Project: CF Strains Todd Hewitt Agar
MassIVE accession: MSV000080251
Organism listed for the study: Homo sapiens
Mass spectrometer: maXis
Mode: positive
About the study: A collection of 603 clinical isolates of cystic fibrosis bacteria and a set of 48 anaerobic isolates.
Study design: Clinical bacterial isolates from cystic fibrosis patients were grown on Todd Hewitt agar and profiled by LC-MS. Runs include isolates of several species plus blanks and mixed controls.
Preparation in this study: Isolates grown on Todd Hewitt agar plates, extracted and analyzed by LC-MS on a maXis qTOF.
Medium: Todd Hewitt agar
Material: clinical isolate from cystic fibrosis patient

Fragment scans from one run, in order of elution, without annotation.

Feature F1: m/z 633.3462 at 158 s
mz = 147.0758,181.1345,209.1301,229.1180,244.1284,245.1334,255.1343,306.1796,336.1919,343.2015,354.2033,358.1764,471.2968,513.3006,579.3106,597.3297,598.3235,633.3452
rel. int. = 8,17,9,6,100,23,7,7,10,10,9,7,9,6,6,7,7,12

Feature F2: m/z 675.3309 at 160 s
mz = 148.0745,185.0893,218.1197,230.1124,241.1268,244.1253,274.1472,285.1137,286.1539,303.1302,395.2102,399.2395,471.2144,500.2674,546.2910,658.2980,659.3113,675.3311
rel. int. = 8,9,13,7,9,8,14,7,6,11,6,6,6,6,9,20,7,100

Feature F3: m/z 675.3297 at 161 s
mz = 111.0765,130.0450,202.0856,226.1191,227.1045,241.1266,244.1285,250.1145,269.1223,272.1636,302.1363,341.2120,373.1675,382.2061,483.2589,546.2842,658.3037,675.3300
rel. int. = 11,10,11,18,16,13,10,11,16,10,15,13,10,10,11,18,23,100

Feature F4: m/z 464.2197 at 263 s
mz = 116.0708,197.0914,229.1287,246.1570,250.2188,263.1396,282.1311,338.0302,358.1442,359.1552,384.6905,407.6786,408.1754,408.6759,409.2440,414.6790,415.1826,464.2140
rel. int. = 17,15,16,15,20,16,18,18,28,18,16,100,51,25,18,19,16,40

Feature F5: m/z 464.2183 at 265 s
mz = 84.0526,110.0712,120.0832,182.0461,194.1165,215.1385,217.1346,229.1553,235.0934,283.1068,346.1223,353.6856,360.1377,360.6650,407.6768,408.6896,441.7222,464.2153
rel. int. = 12,19,20,12,11,14,17,17,12,12,12,12,12,14,100,16,13,27

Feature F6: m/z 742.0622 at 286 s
mz = 141.1019,155.1170,183.1131,183.1491,200.1398,201.1423,228.1332,230.1141,325.1809,344.1818,490.9423,531.7923,583.3207,641.3428,666.0142,666.3608,667.0114,667.0616
rel. int. = 9,21,13,12,100,11,52,9,10,31,9,9,14,9,16,36,17,13

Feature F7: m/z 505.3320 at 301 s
mz = 115.0908,129.1038,144.0670,154.1220,181.1431,195.0258,208.9695,260.2025,264.8438,276.2085,309.0627,319.9595,330.0800,342.2458,345.1683,355.9319,367.7256,505.3336
rel. int. = 11,11,10,10,11,10,10,10,11,11,10,10,10,10,11,9,10,100

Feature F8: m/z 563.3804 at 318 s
mz = 129.0677,130.9991,132.9287,166.9745,197.0075,235.1146,240.1802,256.8752,319.8708,321.1235,339.1198,359.0443,403.1897,417.6673,427.2076,434.1258,523.1147,563.3770
rel. int. = 11,15,15,11,14,12,12,11,14,13,12,11,11,14,13,11,13,100

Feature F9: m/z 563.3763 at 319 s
mz = 101.9510,115.0909,123.1214,151.0087,163.1093,186.1186,217.1374,231.1445,272.1501,277.0714,294.9550,374.9736,378.9529,396.9433,429.0586,462.8890,466.7162,563.3781
rel. int. = 9,9,9,19,9,11,8,11,8,9,8,9,8,8,12,10,12,100

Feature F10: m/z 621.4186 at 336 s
mz = 149.0129,175.0313,226.9746,313.2885,325.0648,343.1661,385.6890,393.8995,394.0258,412.2008,435.9461,447.1576,509.0120,522.9694,527.0917,540.0032,540.0406,621.4194
rel. int. = 11,15,12,15,12,11,12,12,16,12,17,12,13,12,14,11,12,100

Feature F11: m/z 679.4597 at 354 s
mz = 101.0556,131.0013,163.0482,234.1765,284.1241,288.9191,301.8708,345.0169,376.8577,409.9393,421.2498,458.2427,508.7827,525.0713,544.9572,570.8128,605.4134,679.4551
rel. int. = 16,15,11,11,12,11,11,12,12,12,12,15,11,13,14,10,10,100

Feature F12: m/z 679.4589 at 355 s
mz = 131.0059,184.0469,230.1301,234.1797,246.1941,260.9117,290.8959,327.0784,426.8582,441.7678,487.2593,506.7180,512.1245,544.0204,547.5082,561.9944,677.5707,679.4616
rel. int. = 12,12,14,10,12,11,12,11,12,12,12,10,13,11,12,11,16,100

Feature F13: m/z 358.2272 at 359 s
mz = 99.0415,124.9924,157.0854,161.1376,194.0860,208.1200,229.0218,255.1069,270.1582,297.2127,315.1915,328.1797,340.2484,342.1972,342.2654,343.1978,344.2105,358.2307
rel. int. = 17,13,12,14,12,16,13,12,12,13,13,13,15,43,11,25,16,100

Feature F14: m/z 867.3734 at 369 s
mz = 437.1911,453.1690,453.2607,454.1694,455.1707,456.1807
rel. int. = 7,100,6,38,19,9

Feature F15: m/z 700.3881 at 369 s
mz = 133.9716,151.0065,168.0387,274.8992,285.2922,286.1800,287.1837,288.1782,301.0053,302.1618,305.0541,389.4781,415.2625,437.1955,438.2024,453.1585,489.1328,571.1517
rel. int. = 11,15,13,11,10,100,13,15,12,14,11,13,14,22,14,11,11,11

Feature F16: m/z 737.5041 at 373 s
mz = 86.0959,120.0918,130.0882,151.0111,185.0110,242.1930,245.1316,299.1657,316.1661,437.1845,438.1935,514.0563,531.0192,573.9140,585.1841,629.1046,630.1321,737.5054
rel. int. = 13,17,19,13,13,13,15,12,19,13,17,13,12,15,14,19,13,100

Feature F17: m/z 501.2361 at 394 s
mz = 130.9967,305.0670,317.1406,318.1417,319.1479,320.0624,335.1120,335.1529,336.1584,338.1866,353.1682,354.1639,354.2124,355.1685,356.1230,373.0164,409.1892,410.1926
rel. int. = 11,11,31,17,10,10,11,100,21,9,75,23,10,9,12,10,62,21

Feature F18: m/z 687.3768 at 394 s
mz = 109.0245,135.1172,317.1412,323.1604,335.1528,336.1571,336.2117,353.1581,373.2237,409.1878,410.1871,536.5623,549.4889,551.2166,563.1964,596.2768,685.2397,685.4352
rel. int. = 7,8,11,11,18,10,9,12,8,100,17,9,9,8,9,8,7,28

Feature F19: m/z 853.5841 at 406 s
mz = 124.0341,175.1365,184.0794,222.9138,233.1800,285.1541,373.1551,441.4797,527.1510,536.8853,594.2357,596.9767,608.6760,619.8649,669.9870,702.0676,851.3470,853.5832
rel. int. = 12,15,16,11,13,12,12,15,12,12,11,14,12,12,12,12,13,100

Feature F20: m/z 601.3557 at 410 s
mz = 170.0726,187.0620,215.1327,237.1156,266.9479,267.1494,318.1631,319.2172,340.9016,355.3176,357.1907,455.2992,456.2073,456.2999,457.2184,468.0445,516.8731,601.3555
rel. int. = 14,20,11,12,11,12,13,13,13,10,18,12,11,12,11,14,12,100

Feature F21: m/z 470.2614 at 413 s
mz = 95.0874,126.9513,135.1173,169.0164,176.9802,223.0503,249.8885,258.1385,268.9685,282.1241,349.1717,357.9790,378.2063,379.0031,401.1999,415.2170,428.9226,470.2610
rel. int. = 14,17,14,16,16,14,17,17,14,14,20,15,14,16,15,20,15,100

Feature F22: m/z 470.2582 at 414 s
mz = 107.0840,151.0719,156.9506,163.0556,168.9773,175.0414,184.1356,186.9952,242.0194,261.0815,306.0224,325.3652,326.9125,337.1599,350.1830,378.2520,464.8490,470.2547
rel. int. = 15,14,12,12,14,16,14,12,12,14,15,15,14,12,14,15,13,100

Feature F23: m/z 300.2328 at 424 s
mz = 92.0606,130.0685,146.0639,159.0675,160.0716,168.0789,172.0751,173.0859,174.0961,180.0851,182.1076,184.0764,185.0831,186.0905,188.0953,262.0754,298.2194,300.2318
rel. int. = 8,15,7,73,9,9,49,8,9,9,8,27,17,15,7,7,40,100

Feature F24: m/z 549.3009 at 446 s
mz = 104.9908,128.9953,149.0195,151.0208,163.1066,175.1363,233.1097,247.8780,250.1366,284.1811,288.7231,314.1896,379.1705,380.1723,380.2229,381.1788,524.9346,549.3039
rel. int. = 10,5,8,6,5,6,13,6,8,5,6,5,100,43,7,5,5,8

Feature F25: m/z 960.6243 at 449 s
mz = 134.0196,154.1270,214.2557,227.1752,327.1646,339.9805,381.1073,451.8904,455.2957,456.3060,457.3009,457.3709,458.2982,515.1835,527.3179,528.3260,551.1049,826.2163
rel. int. = 11,11,11,10,10,10,12,12,100,22,10,11,10,11,69,16,11,10

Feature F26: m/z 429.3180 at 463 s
mz = 96.0922,115.0376,159.0648,172.9858,176.0647,197.0825,203.0889,204.9232,223.9687,226.9506,241.1886,244.0280,285.1707,300.1361,340.2262,366.9752,427.2074,429.3179
rel. int. = 14,11,11,14,11,11,13,13,14,13,12,10,10,10,13,9,11,100

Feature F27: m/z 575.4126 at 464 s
mz = 176.0584,199.1786,205.0968,205.1680,210.0515,242.2889,244.0839,247.1026,316.1096,418.0248,423.2067,434.7804,449.8222,480.1896,508.2899,527.2512,527.3425,575.4121
rel. int. = 10,8,12,10,10,8,7,10,9,11,9,8,12,8,8,8,8,100

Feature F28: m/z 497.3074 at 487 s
mz = 80.9470,90.9823,103.0498,109.0847,224.8768,227.0553,270.1956,291.1366,309.1671,310.1701,321.2693,361.8444,368.0115,371.1682,381.2625,381.3091,383.3225,497.3080
rel. int. = 16,16,13,16,12,14,15,16,54,24,13,14,16,15,32,12,19,100

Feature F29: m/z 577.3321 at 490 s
mz = 104.9921,105.0063,175.0311,208.9926,214.1538,243.1312,249.1912,302.8283,329.0370,332.7870,376.2371,379.1692,379.2158,408.2149,497.3642,519.2841,547.8988,575.4270
rel. int. = 11,10,10,12,10,13,11,10,13,13,11,100,10,12,11,10,12,18

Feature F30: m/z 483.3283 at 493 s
mz = 103.0578,119.0830,124.9610,134.1000,163.1091,184.2140,186.9084,208.0365,211.1319,225.0411,257.2000,267.1583,295.1890,296.1918,337.2258,467.1924,481.3253,483.3260
rel. int. = 9,12,9,10,9,13,10,11,15,10,9,13,23,35,9,10,10,100

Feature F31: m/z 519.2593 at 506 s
mz = 113.8594,132.9861,184.8927,186.0183,227.9911,278.7519,295.1839,298.2211,359.1951,363.1674,364.1744,373.7237,385.2558,458.1582,458.3241,501.4072,516.3533,519.2616
rel. int. = 11,9,9,10,10,11,9,9,10,11,12,10,10,9,9,9,16,100

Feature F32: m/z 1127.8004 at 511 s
mz = 380.8472,409.8587,462.2942,465.3555,465.5114,466.3590,467.3617,468.3620
rel. int. = 5,4,5,100,4,32,13,5

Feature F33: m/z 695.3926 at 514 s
mz = 85.1038,125.0012,125.1346,161.0441,200.9501,221.2370,239.2357,294.9310,297.2708,306.7571,468.9821,499.9835,523.4603,551.5029,552.5092,553.5019,693.4713,695.3931
rel. int. = 14,16,15,22,17,14,23,19,15,14,15,14,17,100,21,38,20,41

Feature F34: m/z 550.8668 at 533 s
mz = 135.8368,146.9108,159.1400,203.1342,244.8403,276.1601,282.2241,299.0797,337.1785,355.0598,371.2487,379.2351,392.2326,392.8543,474.8419,530.3311,531.8438,549.3442
rel. int. = 86,69,84,77,80,100,83,85,70,74,69,89,75,74,69,88,85,83

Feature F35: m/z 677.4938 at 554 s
mz = 88.0445,106.9627,115.0843,162.9060,176.0634,198.9175,226.9520,268.2578,323.1531,350.2500,402.7102,439.8848,494.8487,551.3232,607.3910,608.3851,663.4540,664.4576
rel. int. = 15,13,14,13,13,13,14,15,14,14,13,14,13,21,56,22,100,47

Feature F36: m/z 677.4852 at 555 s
mz = 117.0917,174.0748,175.1334,204.1596,221.1124,251.1843,273.1210,284.8177,298.8729,495.2610,605.3586,607.3929,608.3903,611.8763,663.4493,664.4605,664.5134,664.6178
rel. int. = 26,11,23,11,10,9,12,12,10,10,11,35,13,10,100,11,9,11

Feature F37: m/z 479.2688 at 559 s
mz = 145.1042,161.1346,162.9135,176.0712,184.8844,184.9863,246.0314,277.0313,277.8856,291.2006,303.7868,363.2747,382.0736,421.2043,441.3033,447.4928,456.9281,479.2661
rel. int. = 12,9,9,13,17,10,14,10,10,8,11,9,10,11,10,9,10,100

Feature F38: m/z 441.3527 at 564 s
mz = 81.0667,112.0801,149.0846,153.0329,235.0958,259.2442,271.3138,273.2426,302.1951,319.1523,352.6834,353.1839,353.3968,357.1851,378.8011,399.2706,404.4391,441.3547
rel. int. = 13,12,11,10,9,13,12,11,12,9,22,13,15,12,10,11,11,100

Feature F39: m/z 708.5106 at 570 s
mz = 224.1677,242.8428,329.2459,495.2662,496.2670,551.3256,552.3300,552.4305,553.3503,554.3478,607.3895,607.4965,608.3916,609.3924,663.4535,664.4539,665.4532,665.4604
rel. int. = 8,9,8,55,15,78,23,10,22,8,100,10,45,8,77,36,16,10

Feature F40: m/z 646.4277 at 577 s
mz = 134.0816,223.0973,234.1469,234.2068,241.1107,262.1410,330.7482,342.1757,474.2836,478.2700,479.3879,534.3052,535.2959,586.3996,587.4092,627.3699,644.4158,646.4250
rel. int. = 9,10,34,10,11,14,10,9,12,10,11,12,18,22,12,11,11,100

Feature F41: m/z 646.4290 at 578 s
mz = 207.1394,216.1409,223.0961,234.1501,241.1019,262.1468,265.1089,280.1504,391.2038,474.2847,534.3029,585.4115,586.4030,587.4127,616.1426,643.3994,644.4083,646.4260
rel. int. = 12,7,12,18,9,14,7,20,8,14,15,9,18,10,8,9,10,100

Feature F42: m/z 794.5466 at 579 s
mz = 130.0949,130.1633,132.1039,137.0907,148.9319,363.1916,495.2595,496.2541,525.3671,551.3257,552.3362,553.3301,607.3866,608.3916,663.4536,663.5477,664.4615,665.4620
rel. int. = 13,23,40,13,14,15,26,14,13,53,22,22,80,29,100,14,64,18

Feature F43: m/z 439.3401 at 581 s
mz = 78.9953,93.0689,109.0975,148.9592,163.1097,177.1288,184.8925,193.1625,201.8647,242.2773,269.1486,279.0182,297.2168,302.8604,395.3102,417.2907,437.2415,439.3425
rel. int. = 10,9,10,9,12,11,17,8,8,8,9,7,7,9,7,8,8,100

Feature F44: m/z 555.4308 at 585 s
mz = 97.0768,111.0472,163.1142,190.1251,208.1335,216.0956,234.1111,236.1260,237.1315,254.1401,303.1579,331.1534,334.1349,385.2280,386.2265,391.2768,446.2546,498.3597
rel. int. = 15,17,24,32,32,17,20,100,20,34,26,18,18,22,60,28,17,19

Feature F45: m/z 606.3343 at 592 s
mz = 132.0445,188.1581,210.1063,213.1147,231.1808,282.1441,347.7883,438.1406,464.7384,494.2092,495.2078,496.2147,551.2702,566.3433,568.9672,603.4040,604.4213,606.3374
rel. int. = 100,10,9,10,10,9,11,15,11,29,11,9,18,9,10,19,10,20

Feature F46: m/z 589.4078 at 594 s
mz = 106.0746,172.1711,178.9002,182.1856,190.1269,197.1165,197.7645,199.0582,199.1291,200.1358,201.0404,201.1080,227.1125,346.7906,413.2655,465.8622,587.4373,587.5474
rel. int. = 8,10,7,9,8,13,8,10,100,19,8,8,8,8,17,7,8,13

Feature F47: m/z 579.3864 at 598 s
mz = 109.1033,137.8669,162.9999,181.9492,193.0847,215.1468,276.1158,281.2863,423.3248,449.3791,461.2560,466.2347,468.2525,469.9722,524.3149,533.8028,577.3710,579.3877
rel. int. = 8,9,7,7,7,7,7,8,7,7,7,8,7,8,7,11,19,100

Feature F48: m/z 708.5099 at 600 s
mz = 184.8864,216.9174,290.9600,439.2052,458.3403,495.2664,496.2758,549.4769,551.3265,552.3297,564.5273,607.3889,608.3923,609.3920,663.4510,664.4635,665.4489,708.5142
rel. int. = 19,16,18,32,16,74,25,16,64,54,21,100,43,15,94,19,32,23

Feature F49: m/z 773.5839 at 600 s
mz = 99.0809,115.0768,117.0891,153.0846,176.1373,177.1175,184.0737,215.1497,219.2071,220.1736,221.1865,229.1357,233.1751,331.2111,343.1471,455.2812,771.5533,773.5934
rel. int. = 24,27,25,26,29,27,26,35,26,29,28,31,27,23,24,24,29,100

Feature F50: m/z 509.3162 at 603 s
mz = 133.0846,147.1229,184.8916,232.0641,235.1297,258.9247,270.1009,283.3239,330.9980,347.1768,357.3097,372.1609,424.8030,453.7983,463.3209,470.9601,506.3527,509.3162
rel. int. = 11,10,10,13,14,10,10,11,11,10,11,14,9,10,11,11,15,100

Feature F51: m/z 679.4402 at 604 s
mz = 177.9098,186.1214,216.9206,330.1779,342.7721,424.3774,477.3179,537.4927,537.5098,538.5128,577.4630,607.3909,644.2430,663.4506,664.4636,665.4532,677.4117,679.4374
rel. int. = 13,11,14,12,16,14,11,12,16,12,17,14,11,46,31,11,49,100

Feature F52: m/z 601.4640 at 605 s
mz = 134.0888,173.0801,176.0664,178.1108,184.1037,185.0841,226.8819,233.0830,239.0602,259.1261,322.1612,352.8032,434.3000,435.3115,462.6840,557.5692,563.4427,601.4623
rel. int. = 9,10,11,10,9,10,10,10,13,11,9,11,9,9,8,13,9,100

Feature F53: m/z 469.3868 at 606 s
mz = 107.0903,118.9703,132.9859,140.8992,148.0333,155.1083,175.0337,176.0749,183.0638,186.1266,204.0658,285.8256,300.0912,310.2346,384.1364,425.2660,427.3016,469.3832
rel. int. = 11,13,12,13,11,10,13,13,13,14,11,15,13,13,14,11,11,100

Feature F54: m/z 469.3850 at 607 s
mz = 95.0891,119.0807,132.9880,162.9972,163.9096,200.1276,235.0470,286.8174,318.7865,350.2646,385.8051,408.2820,411.3969,425.2447,442.6530,461.3281,466.3543,469.3871
rel. int. = 3,3,4,3,3,3,4,4,3,3,3,3,3,4,3,3,3,100

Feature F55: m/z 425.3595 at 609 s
mz = 105.0715,112.0234,132.0773,135.1171,151.1526,162.1229,191.9067,207.0542,242.8490,260.2376,270.9147,277.2533,375.7664,393.8633,403.8280,410.2490,418.0324,425.3612
rel. int. = 4,3,4,6,3,3,3,4,5,4,5,3,3,4,4,4,3,100

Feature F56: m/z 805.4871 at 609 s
mz = 83.0494,149.0553,206.1199,267.1163,295.1731,313.2071,415.1741,416.1792,471.2343,472.2342,527.2995,528.3055,563.2348,581.2316,582.2443,619.2880,675.3475,731.4294
rel. int. = 22,16,13,22,14,18,100,20,73,40,81,37,18,27,14,37,15,23

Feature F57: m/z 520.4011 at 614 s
mz = 87.0609,121.1051,149.0952,158.9668,163.1161,184.8856,191.1040,216.9183,232.1349,233.1375,250.1450,251.1510,278.1423,296.1487,406.1900,408.2774,517.3776,520.3991
rel. int. = 12,13,12,14,13,12,18,14,31,13,100,18,38,39,13,20,12,49

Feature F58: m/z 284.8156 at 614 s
mz = 93.0574,118.0639,146.0600,147.0694,148.0701,174.0594,175.0624,176.8696,184.0760,186.0555,187.0646,188.0712,189.0806,200.0765,201.0679,202.0940,210.0896,218.1233
rel. int. = 13,16,27,29,14,13,100,12,13,58,34,37,15,25,12,14,14,13

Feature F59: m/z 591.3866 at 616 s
mz = 184.8910,211.0599,213.0730,309.3253,310.3062,335.2162,475.3020,479.2607,481.2771,531.3625,532.3683,533.3829,552.3522,588.5544,588.9031,589.3824,589.4162,591.3874
rel. int. = 15,48,18,15,24,16,13,15,11,16,12,13,16,30,12,12,13,100

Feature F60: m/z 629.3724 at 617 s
mz = 135.0017,205.1507,216.9242,226.0468,226.9498,282.8923,283.2803,284.8131,300.8009,320.1158,326.9380,390.9691,449.6658,516.3815,599.4493,627.4028,627.4462,629.3728
rel. int. = 12,13,14,12,16,15,12,13,11,13,14,12,12,12,14,12,16,100

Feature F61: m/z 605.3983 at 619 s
mz = 161.0597,176.0657,207.0696,209.0752,225.0741,254.1130,276.2902,378.1949,420.2006,433.2586,490.3108,493.2709,494.2821,545.3763,547.3880,602.4363,603.4373,605.3976
rel. int. = 20,24,20,18,39,20,22,19,21,23,19,19,24,47,18,91,72,100

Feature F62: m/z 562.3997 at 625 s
mz = 226.9640,281.2936,282.2795,299.3051,307.1116,310.3097,353.2478,356.6785,363.1712,364.1709,419.2386,420.2364,475.2964,476.3020,559.3774,559.5188,560.4567,560.5245
rel. int. = 15,22,60,17,47,30,16,17,100,39,17,16,22,22,23,37,16,27

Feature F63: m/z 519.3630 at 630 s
mz = 90.9763,113.0965,133.1024,158.9630,165.1561,184.8870,208.1392,259.0468,308.1107,363.1675,375.2952,407.2371,408.2361,516.3389,517.3469,517.3639,517.3807,519.3636
rel. int. = 14,13,14,14,14,17,17,13,13,13,13,25,14,16,18,16,20,100

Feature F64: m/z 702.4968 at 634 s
mz = 99.0814,157.1237,166.1220,177.1172,206.1472,226.9542,311.1715,317.0056,352.8087,528.3722,563.5076,567.9645,624.4735,661.5555,664.0223,698.9592,699.4667,700.4756
rel. int. = 37,67,40,40,44,60,41,40,38,49,80,38,46,42,40,51,100,53

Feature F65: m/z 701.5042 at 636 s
mz = 109.1011,115.0693,119.0872,124.0404,157.1211,165.1156,176.0264,196.1068,198.8669,215.1495,430.2813,463.2943,482.2600,590.3686,659.3419,699.4526,699.9290,701.5058
rel. int. = 17,11,25,13,13,11,12,13,12,13,14,15,12,12,14,25,13,100

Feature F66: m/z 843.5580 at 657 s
mz = 81.0689,87.0437,145.0854,194.9541,200.1225,203.1273,204.1390,216.9211,229.1433,234.1985,258.1614,260.9798,287.7048,345.2542,819.0345,840.9862,841.5745,843.5515
rel. int. = 35,59,40,32,40,62,34,35,71,35,34,33,39,40,44,34,64,100

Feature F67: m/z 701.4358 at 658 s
mz = 139.1196,158.9656,173.1101,226.9536,253.9761,497.1813,563.4977,635.4413,645.3571,647.4293,659.0286,661.4550,698.4100,698.5892,698.7783,699.4630,699.5563,701.4368
rel. int. = 5,9,6,10,5,5,5,9,7,6,5,5,5,5,8,7,5,100

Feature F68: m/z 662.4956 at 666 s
mz = 90.9746,122.0668,127.1459,158.9649,181.0919,184.8889,200.9552,208.9433,226.9477,293.9003,335.2206,420.3069,430.9991,550.3738,551.3139,551.3839,606.4058,662.4944
rel. int. = 21,13,16,20,13,14,17,16,31,12,13,27,12,22,13,22,14,100

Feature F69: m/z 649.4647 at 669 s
mz = 167.0778,175.0419,185.0845,190.1213,195.0605,211.0638,213.0743,216.9218,246.7842,323.1611,378.2282,425.2144,535.3295,536.3251,537.3374,538.3461,647.4507,649.4659
rel. int. = 8,11,7,6,6,8,28,9,5,6,6,8,10,11,26,7,48,100

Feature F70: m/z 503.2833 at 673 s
mz = 73.0343,80.9527,162.0655,184.8891,200.9734,237.1285,252.8752,346.0975,355.0602,387.3396,411.2826,419.0050,457.2810,461.3992,472.2614,501.3348,501.4559,503.2821
rel. int. = 14,14,28,11,14,12,20,11,15,12,14,12,26,12,12,18,17,100

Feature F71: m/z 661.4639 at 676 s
mz = 158.9613,175.0386,177.1303,201.1156,208.8884,216.9329,219.1772,224.1999,226.9516,290.9322,295.1928,302.1497,323.0273,377.2004,477.2780,549.3497,618.5070,661.4652
rel. int. = 16,15,15,14,12,12,12,12,38,13,15,12,15,14,13,13,15,100

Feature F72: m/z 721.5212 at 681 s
mz = 171.1368,226.9495,313.2001,320.1513,363.2481,375.8783,381.2574,382.2800,383.2679,497.2897,498.2728,499.2878,511.2482,533.3807,551.3873,552.3944,567.3287,721.5185
rel. int. = 13,30,12,14,34,13,47,17,17,23,19,14,15,29,24,14,12,100

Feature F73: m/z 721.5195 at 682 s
mz = 90.9727,115.0778,175.0352,176.0686,216.9258,363.2560,381.2598,441.2138,497.2812,498.2827,533.3774,534.3848,551.3882,552.3968,553.4017,565.3442,679.4387,721.5180
rel. int. = 9,9,10,17,14,24,47,11,11,9,11,13,25,17,9,9,9,100

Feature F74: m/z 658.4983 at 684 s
mz = 162.0517,208.0676,216.9271,218.9184,226.9462,350.9603,388.8681,434.2575,472.9409,544.3612,546.3795,547.3716,549.3390,552.5182,587.5312,601.0761,656.4857,658.5005
rel. int. = 9,8,13,10,9,11,9,9,9,24,17,15,10,13,9,12,100,77
